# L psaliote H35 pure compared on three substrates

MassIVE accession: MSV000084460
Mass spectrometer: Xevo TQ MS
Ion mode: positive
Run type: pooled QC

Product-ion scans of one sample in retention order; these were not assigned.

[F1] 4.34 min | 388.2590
M/Z,Relative
264.1578,0.13
272.0905,0.16
289.1546,0.15
329.1267,0.12
329.2199,1.00
330.2277,0.24
347.2236,0.16
349.1060,0.17
350.1561,0.13
357.2193,0.18
360.1561,0.15
362.1012,0.12
371.2385,0.17
371.2779,0.12
372.1656,0.12
373.2081,0.24
374.2323,0.13
388.2586,0.81

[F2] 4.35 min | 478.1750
M/Z,Relative
237.1040,0.08
245.1277,0.09
265.0980,0.14
276.0892,0.22
308.1684,0.08
316.2855,0.18
332.1539,0.12
334.1544,0.22
335.1356,0.07
374.1508,0.07
421.1979,0.43
422.1997,0.12
446.1066,0.08
450.2014,1.00
451.2027,0.14
451.2332,0.08
460.3313,0.07
462.2287,0.08

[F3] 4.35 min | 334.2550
M/Z,Relative
227.1085,0.27
228.1172,0.16
242.2467,0.14
250.1115,0.18
257.1183,1.00
258.1232,0.35
259.1147,0.40
268.1223,0.17
269.1267,0.14
280.1090,0.16
280.1241,0.41
287.1300,0.61
289.1253,0.52
291.1113,0.26
296.1314,0.21
298.1312,0.36
305.1417,0.29
310.1332,0.40

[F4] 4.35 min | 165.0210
M/Z,Relative
85.9234,0.28
97.9420,0.28
124.9609,0.28
126.0489,0.57
127.0559,1.00
139.0526,0.31
140.0503,0.37
145.0713,0.45
152.0623,0.62
153.0633,0.27
154.0697,0.50
154.0803,0.44

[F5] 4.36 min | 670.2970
M/Z,Relative
669.2934,1.00
669.3810,0.01
669.5135,0.02
669.6410,0.01
669.9985,0.01
670.2958,0.49
670.3768,0.01

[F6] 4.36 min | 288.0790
M/Z,Relative
95.0485,0.12
137.0599,0.12
177.0538,1.00
178.0549,0.19
203.0691,0.09
231.1130,0.08
243.1018,0.09
244.1419,0.08
245.1326,0.17
246.0730,0.12
246.1080,0.07
259.1152,0.10
259.1429,0.07
260.1282,0.23
261.1306,0.07
270.1130,0.11
272.1584,0.10
273.1579,0.09

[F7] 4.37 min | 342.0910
M/Z,Relative
174.1142,0.23
244.1936,0.46
245.2017,0.59
272.1521,0.50
274.1693,0.23
278.2451,0.41
296.2568,1.00
297.2614,0.22
299.0877,0.16
300.1257,0.15
302.1687,0.10
323.0922,0.12
324.2531,0.15
325.1175,0.19
326.1012,0.14
326.2695,0.10
342.0893,0.35

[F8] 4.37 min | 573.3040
M/Z,Relative
262.0750,0.15
318.1373,0.17
332.1522,0.21
360.1393,0.15
403.1818,0.17
421.1976,1.00
422.2002,0.30
428.2042,0.24
456.1994,0.15
459.2526,0.23
477.2451,0.28
477.2681,0.39
478.2656,0.18
511.1652,0.16
517.2552,0.21
518.2587,0.16
555.3042,0.20
558.1929,0.11

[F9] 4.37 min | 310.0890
M/Z,Relative
211.1473,0.25
253.1017,0.41
257.1169,0.42
258.1251,0.21
267.1072,0.24
269.1896,0.20
271.0887,0.19
281.0829,0.46
283.1374,0.25
285.1049,0.20
285.1499,0.20
292.0976,0.22
292.1346,0.26
293.1170,0.22
294.0956,0.24
295.0802,0.23
295.2080,0.27
310.0912,1.00

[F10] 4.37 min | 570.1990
M/Z,Relative
204.0997,0.20
304.1895,0.18
318.1384,0.17
337.0732,0.23
339.0812,0.42
403.1860,0.20
421.1957,0.57
428.2047,0.44
459.2532,0.18
477.2598,1.00
492.1724,0.18
510.1770,0.26
517.2520,0.34
552.1639,0.26
553.1946,0.25
553.2761,0.26
555.2958,0.21
555.3545,0.18

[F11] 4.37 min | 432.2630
M/Z,Relative
111.0564,0.38
296.2614,0.35
368.2817,0.32
374.2632,0.42
386.2918,0.44
390.2559,0.27
393.1713,0.31
396.2746,0.32
405.2418,0.27
414.2802,0.68
415.1683,0.28
415.2953,0.27
417.2490,0.51
417.2810,0.37
432.2689,1.00

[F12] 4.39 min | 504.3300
M/Z,Relative
156.1004,0.16
340.2574,0.08
346.2111,0.10
358.2594,0.19
392.2257,0.09
398.3272,0.18
426.3260,0.20
440.3395,0.29
444.3328,1.00
445.3376,0.27
458.3466,0.62
459.3533,0.15
476.2195,0.14
486.3409,0.54
487.1138,0.09
487.2608,0.11
487.3372,0.17
489.2135,0.08
